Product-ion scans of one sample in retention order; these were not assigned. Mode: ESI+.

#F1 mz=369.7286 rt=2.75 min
   Product m/z      Intensity
=============================
      277.0564           1000
      267.9449            709
      304.6750            688
      263.7918            677
      223.0483            656
      294.1178            613
      273.1779            591
      227.1592            581
      255.1189            570
      155.0844            559
      225.1468            559
      205.0365            548
      214.1266            548
      324.1646            548
      331.9869            548
      277.0101            538
      286.9329            527
      339.7193            527
      195.1063            516
      225.0901            516
      293.0957            516
      130.0855            505
      217.1310            505
      309.1455            495
      240.1329            484
      296.1708            484
      311.0819            484
      320.2243            473
      107.0907            462
      156.1088            462
      341.1465            462
      190.8993            452
      245.0384            452
      274.9984            452
      355.2300            452
      133.0596            441

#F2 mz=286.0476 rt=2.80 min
   Product m/z      Intensity
=============================
      131.0032           1000
      120.0794            978
      112.9891            945
      129.1055            846
      121.0344            659
      227.1385            637
      143.1195            626
      121.9967            615
      136.0730            604
      149.0797            604
      144.1156            583
      155.9177            583
      131.9976            561
      151.9852            561
      103.0553            539
      149.0044            539
      194.9889            539
      169.0441            527
      222.0578            527
       80.0689            517
      137.0271            517
      208.9934            517
      211.1231            517
      178.9634            505
      119.0087            494
      183.1124            494
      187.7887            494
      148.9782            483
      163.0284            483
      174.9820            472
      110.0682            461
      113.0652            461
      194.9261            461
      152.9870            450
      166.8872            450
      157.0246            428

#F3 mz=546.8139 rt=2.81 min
   Product m/z      Intensity
=============================
      546.8101           1000
      433.7578            916
      199.1085            695
      472.6863            674
      390.1953            663
      372.2372            631
      341.1687            621
      510.2989            610
      399.2297            600
      485.1092            600
      453.9877            589
      544.3228            589
      442.0939            568
      324.1719            558
      422.8342            526
      527.0034            526
      116.0703            516
      120.0629            516
      434.2399            516
      214.1209            505
      393.1033            495
      434.1488            495
      395.1916            484
      458.2343            484
      221.1372            474
      274.1781            474
      498.7760            474
      274.0991            463
      413.2197            463
      504.2709            463
      545.2744            463
      466.1296            453
      523.2761            453
      544.2645            453
      188.1457            442
      244.0964            442

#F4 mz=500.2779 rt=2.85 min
   Product m/z      Intensity
=============================
      136.0784           1000
      187.1077            839
      197.1220            807
      304.2182            645
      321.1357            645
       56.0477            613
       98.0233            613
      129.1030            613
      209.1281            613
      254.0559            602
      156.0789            591
      201.1149            591
      243.1340            581
      346.1889            581
      179.0557            570
      341.1815            570
      398.1969            570
      203.1134            559
      291.1482            559
      296.0680            559
      310.9941            559
      111.0779            548
      328.1540            538
      414.2627            538
      124.0741            527
      129.1206            527
      397.7011            527
      234.0768            516
      243.1698            516
      249.0950            516
      368.1966            516
      369.1997            516
      494.2562            516
      261.0409            505
      274.9422            505
      336.1261            505

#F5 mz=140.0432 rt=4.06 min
   Product m/z      Intensity
=============================
      112.9930           1000
      120.0474            643
      133.9716            612
       88.9888            449
      131.0009            316
      120.1084            143
      132.9563             82

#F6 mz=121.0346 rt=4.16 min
   Product m/z      Intensity
=============================
       92.0496           1000
      101.9371            741
      107.0722            707
      105.0672            621
      101.9579            431
      102.0041            241

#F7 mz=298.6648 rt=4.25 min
   Product m/z      Intensity
=============================
      205.1284           1000
      209.0688            831
       97.9956            478
      206.1396            478
      113.0226            419
      247.0029            419
      244.1269            412
      186.0673            404
      296.1943            397
      135.1155            390
      159.1291            382
      147.1171            375
      193.1225            375
      135.0256            368
      159.0564            368
      235.0145            353
      203.9643            338
      131.0039            331
      211.1369            331
      175.0525            323
      296.2696            323
      142.0554            316
      177.0444            316
      219.1335            316
      266.0277            316
      195.0033            309
      252.1292            302
      173.0327            294
      207.0678            287
      254.0747            287
       62.9326            279
      112.0291            279
      261.0310            279
      194.0438            272
      178.1229            265
       98.0960            257

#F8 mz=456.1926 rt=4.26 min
   Product m/z      Intensity
=============================
      406.6531           1000
      377.6693            754
      435.7236            565
      383.6533            549
      185.1300            517
      229.1592            500
      328.1393            492
      435.2464            484
      320.1544            475
      162.0520            467
      315.0958            467
      413.1703            451
      360.1425            443
      378.6786            443
      384.6552            443
      397.6531            443
      407.6638            443
      443.6537            434
      448.6937            434
      192.9789            418
      385.1714            418
      398.1529            418
      120.0778            410
      249.1482            410
      377.7270            410
      340.6540            402
      384.1536            394
      417.6525            394
      433.2285            394
      130.0469            385
      309.7222            385
      230.1566            377
      275.1397            377
      246.1661            369
      247.0560            369
      297.1465            369

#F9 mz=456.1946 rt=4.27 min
   Product m/z      Intensity
=============================
      407.1476           1000
      406.6538            785
      132.1002            526
      378.1597            474
      359.1227            452
      157.1364            444
      320.1385            437
      363.1653            430
      186.8874            415
      255.1059            407
      436.1758            407
      347.1624            400
      171.0533            393
      384.1499            378
      407.6556            378
      383.1762            370
      398.1555            370
      433.1956            370
      120.0888            363
      292.1940            363
      340.1768            363
      341.1682            363
      328.9070            355
      365.1960            355
      377.6729            355
      383.6902            355
      400.1552            355
      437.2276            355
      453.1673            355
      282.0930            348
      297.1637            348
      298.9384            348
      346.2234            348
      447.1579            348
      365.9373            341
      375.1464            341

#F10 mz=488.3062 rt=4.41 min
   Product m/z      Intensity
=============================
      470.2964           1000
      136.0764            909
      403.2236            626
      342.0868            616
      156.0812            525
      380.1926            525
      478.2523            525
      355.8968            515
      291.9084            505
      358.0156            505
      454.6945            505
      155.9024            495
      414.2804            495
      351.1526            485
      390.8663            485
      202.0858            465
      338.1703            465
      428.6509            465
      186.1758            455
      322.1552            455
      337.1107            455
      371.8336            455
      186.0928            444
      225.1614            444
      284.1169            444
      346.9473            444
      425.1875            444
      450.1944            444
      120.0844            434
      257.1360            424
      279.0985            424
      313.1223            424
      344.1493            414
      448.1631            414
      132.1047            404
      200.1346            404

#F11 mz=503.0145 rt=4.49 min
   Product m/z      Intensity
=============================
      413.2619           1000
      117.0877            486
      129.1018            486
      287.8462            486
      244.1240            467
      173.1322            448
      241.1043            439
      483.0873            439
      399.0901            421
      492.2424            421
      184.1548            411
      442.2856            411
      279.1253            402
      411.2208            402
      209.0045            393
      437.1927            393
      219.0484            374
      301.2119            374
      323.2271            374
      326.0573            374
      352.0514            374
      495.7027            374
      500.8063            374
      115.0772            365
      133.0802            365
      317.0262            365
      367.0185            365
      461.7305            365
      212.1322            355
      333.1652            355
      350.9629            355
      371.8953            355
      485.3100            355
      254.1351            346
      238.1495            336
      276.0742            336

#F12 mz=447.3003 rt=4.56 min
   Product m/z      Intensity
=============================
      396.1440           1000
      368.1506            982
      223.0095            964
      246.8593            928
      328.4023            911
      260.9958            893
      261.8992            875
      295.1995            857
      184.1008            839
      290.1616            839
      255.9196            822
      290.8936            822
      131.0123            804
      337.2497            804
      385.2809            804
      122.9735            786
      230.1717            786
      435.1568            786
      120.0822            768
      258.9792            768
      299.1207            768
      110.0721            750
      159.0916            750
      133.0617            732
      190.1443            732
      276.1038            732
      131.0692            714
      146.1249            714
      129.0962            696
      225.1704            696
      253.0489            678
      309.2396            661
      211.1515            643
      274.1183            643
      300.1360            643
      445.2468            643

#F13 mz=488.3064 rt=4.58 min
   Product m/z      Intensity
=============================
      335.1785           1000
      409.2670            790
       64.0098            778
      300.7010            691
      443.1260            642
      320.6828            630
      484.2280            630
      244.0740            605
      381.1507            605
      168.1194            593
      324.1614            568
      350.9550            568
      393.2876            556
      316.9373            543
      318.2129            543
      320.9036            543
      444.1977            531
      155.1312            519
      433.0918            519
      361.2319            506
      403.3353            506
      116.8575            494
      266.1703            494
      303.8503            494
      379.8707            482
      475.2564            482
      214.1349            469
      414.2897            469
      135.0785            457
      150.0543            457
      372.7888            457
      220.9356            445
      413.2590            445
      453.2624            432
      350.1360            420
      360.8616            420

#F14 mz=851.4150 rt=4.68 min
   Product m/z      Intensity
=============================
      437.1921           1000
      438.1941            522
      695.8960            216
      439.2048            202
      302.1475            199
      811.2850            177
      596.5443            174
      634.2399            157
      219.1394            149
      287.2592            149
      346.9288            143
      682.3872            143
      251.0978            138
      703.0269            138
      230.1626            135
      613.8405            135
      736.3693            135
      245.1812            132
      215.1400            126
      359.1884            126
      414.2015            126
      763.1721            126
      296.8894            124
      685.3511            121
      131.0509            118
      436.0888            118
      572.2521            118
      602.7183            118
      808.0269            118
      697.2814            115
      571.3439            112
      792.0425            112
      438.2426            107
      715.0243            104
      834.4076            104
      298.1824            101

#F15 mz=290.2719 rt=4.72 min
   Product m/z      Intensity
=============================
      228.2297           1000
      228.2335            750
      270.2767            421
      272.2568            415
      131.0054            335
      215.9369            311
      184.2050            305
      216.9461            305
      228.1338            287
       98.9763            274
      229.2328            274
      102.0844            268
      116.9284            238
      217.0398            232
      166.0837            219
      140.1069            213
      203.1387            213
      121.9900            207
      150.9862            207
      198.9268            195
      227.2487            189
      234.9504            183
      218.9363            177
      233.1070            177
      159.9352            171
      288.2880            171
      142.9360            159
      114.0077            146
      287.2997            140
      177.0020            128
      243.0686            128
      157.9973            122
      146.8998             85
      203.0622             79
      265.0167             79
      231.8973             73

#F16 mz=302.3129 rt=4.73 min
   Product m/z      Intensity
=============================
      209.0573           1000
      117.0112            912
      135.0232            702
      131.0213            614
       96.0176            570
       95.0265            526
      131.0054            509
      137.0337            456
      163.1448            447
       57.9375            430
      161.0371            421
      226.0812            421
      230.9294            404
      133.0617            395
      164.9325            395
      210.0663            386
      106.0867            377
      118.0146            377
      119.0407            368
      133.9577            368
      147.0179            368
      113.0204            360
      173.0117            360
      105.0223            351
      111.0924            351
      134.9399            351
      143.0245            351
      188.9506            351
      214.8542            342
       99.0026            333
      256.2821            324
      116.9521            316
      155.0297            316
      154.9950            307
      212.9175            307
      149.0137            298

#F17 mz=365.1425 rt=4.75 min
   Product m/z      Intensity
=============================
      228.9214           1000
      131.0042            698
      256.2607            698
      196.0181            531
      240.9343            531
      157.0964            521
      182.1794            521
      279.9828            521
      232.0851            510
      150.9887            500
      263.9205            500
      266.9040            500
      347.1770            500
      147.0059            479
      329.0835            479
      139.0170            469
      304.2213            469
      284.9084            458
      209.0302            448
      132.1138            427
      285.9397            417
      287.1649            417
      297.0984            417
      258.2563            406
      227.0090            396
      133.0640            375
      300.2878            375
      275.1298            323
      279.1583            312
      284.1303            271
      287.0234            271
      305.2071            271
      180.9763            219
      301.2904            208
      251.1104            188
      303.0503             73

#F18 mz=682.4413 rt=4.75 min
   Product m/z      Intensity
=============================
      437.1942           1000
      438.1935            597
      201.1219            330
      417.7134            319
      500.2858            304
      304.9501            298
      553.0518            298
      136.0787            278
      463.1882            262
      479.8320            262
      120.0804            251
      556.7896            251
      563.8072            251
      630.8343            251
      159.0940            246
      134.9976            236
      240.1479            236
      444.9822            236
      608.7473            236
       86.8632            230
      203.1302            230
      359.9633            230
      553.4171            230
      616.3505            225
      679.4608            225
      184.9975            220
      261.0052            220
      520.8624            215
      595.5248            215
      192.1317            209
      370.8833            209
      488.7717            209
      547.3012            209
      455.9291            204
      627.3632            204
      679.3571            204

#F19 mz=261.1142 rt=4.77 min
   Product m/z      Intensity
=============================
      130.9988           1000
      112.9895            636
      149.0103            607
      171.0635            589
      146.0551            542
      112.0306            439
       98.9724            421
      186.9878            402
      125.9347            393
      112.0480            383
      200.9595            374
      151.0033            346
      166.9737            318
      169.0410            308
      189.1147            299
      162.1077            252
      198.9464            224
      149.0792            150
      106.9424            131
      167.0177            131
      233.2679             93
       75.0280             56
      238.7725             47

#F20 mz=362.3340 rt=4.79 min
   Product m/z      Intensity
=============================
      300.2891           1000
      301.2933            481
      306.9673            298
      302.2961            293
      214.9942            287
      231.0201            276
      224.9138            243
      235.0022            243
      193.9911            238
      112.0838            227
      256.2535            221
      202.9999            215
      251.1230            215
      117.0252            210
      146.1224            204
      174.9578            199
      116.9134            193
      167.1385            193
      220.9331            193
      212.9204            188
      241.2060            188
      257.2954            188
      319.1394            188
      172.9486            182
      257.2634            182
      318.2946            182
      345.3159            182
       94.1196            177
      251.0695            166
      299.1446            166
      282.8715            160
      147.1216            144
      190.9594            133
      301.1805            116
      260.2477             99
      281.9425             72

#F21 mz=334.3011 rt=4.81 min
   Product m/z      Intensity
=============================
      272.2570           1000
      228.2333            653
      273.2632            397
      184.2135            340
      276.8872            275
      334.3012            275
      119.0885            271
      132.1019            260
      198.9875            237
      146.1132            233
      219.9467            221
      184.9353            218
      210.2250            191
      230.9385            187
      241.9323            183
      229.2193            179
      157.1039            176
      164.9803            176
       91.0337            172
      272.2989            168
      150.8959            164
      173.9388            164
      185.1327            164
      178.9651            160
      183.1415            160
      332.3126            160
      165.0884            156
      189.0491            156
      196.2047            156
      165.9838            153
      166.9587            153
      168.9790            153
      228.1729            153
      231.9640            153
      148.0202            149
      276.7483            149

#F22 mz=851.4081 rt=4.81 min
   Product m/z      Intensity
=============================
      437.1903           1000
      438.1926            438
      439.1982            172
      568.5006            127
      438.2965            119
      103.0611            117
      187.1103            117
      328.1896            108
      610.6130            106
      302.1613            102
      266.1671             98
      286.1583             96
      244.0927             94
      339.1070             92
      509.2741             92
      144.8728             90
      289.9109             88
      625.3478             88
      408.9132             86
      500.2503             86
      330.9330             84
      182.0774             82
      201.1429             82
      496.8894             82
      625.4174             82
      135.0184             76
      263.1620             74
      298.1756             74
      432.1449             74
      469.8665             74
      488.2927             74
      316.1750             72
      531.2238             72
      215.1429             70
      233.1040             70
      526.2363             70

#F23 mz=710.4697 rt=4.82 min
   Product m/z      Intensity
=============================
      437.1960           1000
      438.1905            295
      443.1596            178
      569.2736            175
      146.1032            163
      359.1640            160
      582.4237            158
      616.2864            158
      398.2322            155
      708.8435            143
      247.0716            140
      155.0829            138
      215.1263            138
      646.7853            138
      229.1230            135
      401.2297            135
      437.2648            135
      625.2235            132
      296.2456            129
      438.2507            129
      390.9882            126
      439.2096            126
      485.0204            126
      504.2028            126
      539.8007            126
      538.7709            123
      154.0336            120
      245.0598            120
      263.1427            120
      503.7252            120
      101.0704            117
      187.1157            117
      236.1742            117
      350.1696            117
      495.2729            117
      272.1826            115

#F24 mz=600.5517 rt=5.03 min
   Product m/z      Intensity
=============================
      437.1921           1000
      554.5105            934
      526.5118            359
      527.0176            359
      438.1903            347
      112.0734            341
      461.3545            323
      120.0826            317
      437.1029            311
      131.0123            305
      104.0466            299
      428.9147            299
      469.3455            281
      484.7843            281
      157.0242            275
      489.2910            275
      286.1821            270
      187.0370            263
      555.0226            263
      398.2920            258
      572.8282            258
      293.0954            251
      299.1310            251
      321.0892            251
      296.2698            245
      400.4616            245
      439.2198            245
      498.1493            245
      184.0681            240
      229.1202            240
      358.1701            240
      532.8890            234
      229.1472            222
      406.9296            222
      488.2667            222
      481.9472            216

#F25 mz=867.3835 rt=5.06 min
   Product m/z      Intensity
=============================
      453.1624           1000
      454.1694            319
      455.1716            305
      705.5345            162
      246.2039            151
      564.7954            140
      420.2335            132
      476.2202            129
      708.1567            129
      227.1080            126
      345.2023            124
      662.4911            124
      675.7250            124
      743.7271            121
      602.8316            118
      286.1823            115
      451.9350            115
      231.0960            113
      560.2869            113
      826.4844            113
      437.1699            110
      586.2747            110
      674.8414            110
      205.0878            107
      510.7568            107
      170.0589            104
      829.9891            104
      325.1929            102
      402.2307            102
      259.1011             99
      326.1976             99
      452.2098             99
      611.5480             99
      647.7577             96
      268.1924             93
      341.7233             91

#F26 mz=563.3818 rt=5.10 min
   Product m/z      Intensity
=============================
      179.0420           1000
      159.0518            982
      313.1715            963
      287.9809            945
      292.0239            945
      225.0867            927
      383.9002            927
      293.9639            909
      246.1504            891
      281.0185            891
      434.8274            836
      561.3157            836
      226.9461            818
      373.9030            800
      209.0589            782
      275.1067            782
      375.2153            782
      419.8333            782
      499.1701            782
      256.9543            763
      473.0181            763
      207.0714            746
      261.0149            746
      275.9583            746
      389.2169            746
      406.0073            746
      473.1971            746
      177.0629            727
      257.1455            727
      296.8791            727
      371.0211            727
      337.1801            709
      376.9196            691
      543.4100            691
      208.0768            672
      391.9560            672

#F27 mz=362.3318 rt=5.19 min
   Product m/z      Intensity
=============================
      300.2893           1000
      256.2627            853
      146.1152            583
      132.1012            547
      140.9556            412
      209.9483            329
      301.2979            323
      317.1782            306
      204.9993            288
      269.1698            282
       95.0847            276
      300.3737            276
      145.0955            271
      176.1381            271
      210.1846            271
      177.1291            265
      252.0345            265
      257.2566            265
      192.0050            259
      126.0552            253
      250.9361            253
      149.0283            247
      159.0413            247
      206.8997            241
      157.1288            235
      211.0618            235
      243.0873            235
      284.9958            235
      295.1584            229
      177.1582            224
      218.9540            224
      311.2218            224
      300.3289            218
      245.7202            212
      168.9997            206
      190.9622            206

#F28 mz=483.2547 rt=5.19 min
   Product m/z      Intensity
=============================
      119.0808           1000
      391.1809            740
      140.0764            550
      302.8911            550
      290.9783            520
      110.0750            510
      140.1493            500
      388.2879            490
      300.1152            480
      341.9838            480
      370.0949            470
      406.2559            470
      440.2428            470
      307.9506            460
      312.9922            460
      434.9437            460
      213.1643            450
      379.3634            450
      252.9729            440
      309.1661            440
      275.0309            430
      300.9287            430
      314.9653            430
      445.3432            420
      426.3076            410
      297.2017            400
      340.9807            400
      292.0647            390
      296.2457            390
      298.9590            390
      374.2146            390
      264.1791            380
      135.0809            360
      227.1491            360
      313.2104            360
      427.2853            360

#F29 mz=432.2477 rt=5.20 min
   Product m/z      Intensity
=============================
      119.0855           1000
      135.0796            723
      261.9217            598
       87.0858            562
      332.9872            554
      120.0887            509
      171.0116            482
      107.0864            473
      111.1281            464
      254.2459            455
      106.0539            438
      119.1108            438
      328.3104            438
      319.9464            428
      108.0826            420
      237.0612            411
      300.8804            411
      329.3253            411
      113.9546            402
      157.0864            402
      171.1052            402
      114.1564            393
      133.0617            384
      247.0560            375
      273.9866            375
      340.9807            357
      413.2067            357
      194.9117            348
      203.0821            348
      129.0577            339
      375.1730            339
       79.8731            330
      231.0624            322
      136.0764            312
      378.0787            312
      390.0648            312

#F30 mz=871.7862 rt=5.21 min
   Product m/z      Intensity
=============================
      453.1707           1000
      454.1691            534
      456.1625            439
      454.0247            372
      786.6458            358
      683.8266            338
      207.0712            331
      682.7870            311
      708.7269            304
      335.2040            297
      437.1840            297
      438.2007            297
      800.7623            297
      335.0620            284
      646.8711            284
      375.1806            277
      388.0880            277
      620.3010            277
      817.7144            263
      383.1603            257
      453.2410            257
      373.2266            250
      519.7692            250
      725.7886            250
      215.1428            243
      455.1519            243
      635.3670            243
      730.7570            243
      455.1593            236
      742.8149            236
      755.0475            236
      693.8883            230
      754.6432            223
      793.7892            223
      453.3089            216
      182.8859            209

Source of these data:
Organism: Homo sapiens
Mass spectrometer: maXis
Preparation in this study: UPLC separation with high-resolution qTOF MS on a Bruker maXis.
Run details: clinical group: cystic fibrosis; material: sputum; method: UPLC, Bruker maXis
Title: UPLC May 2014 CF Sputum
Accession: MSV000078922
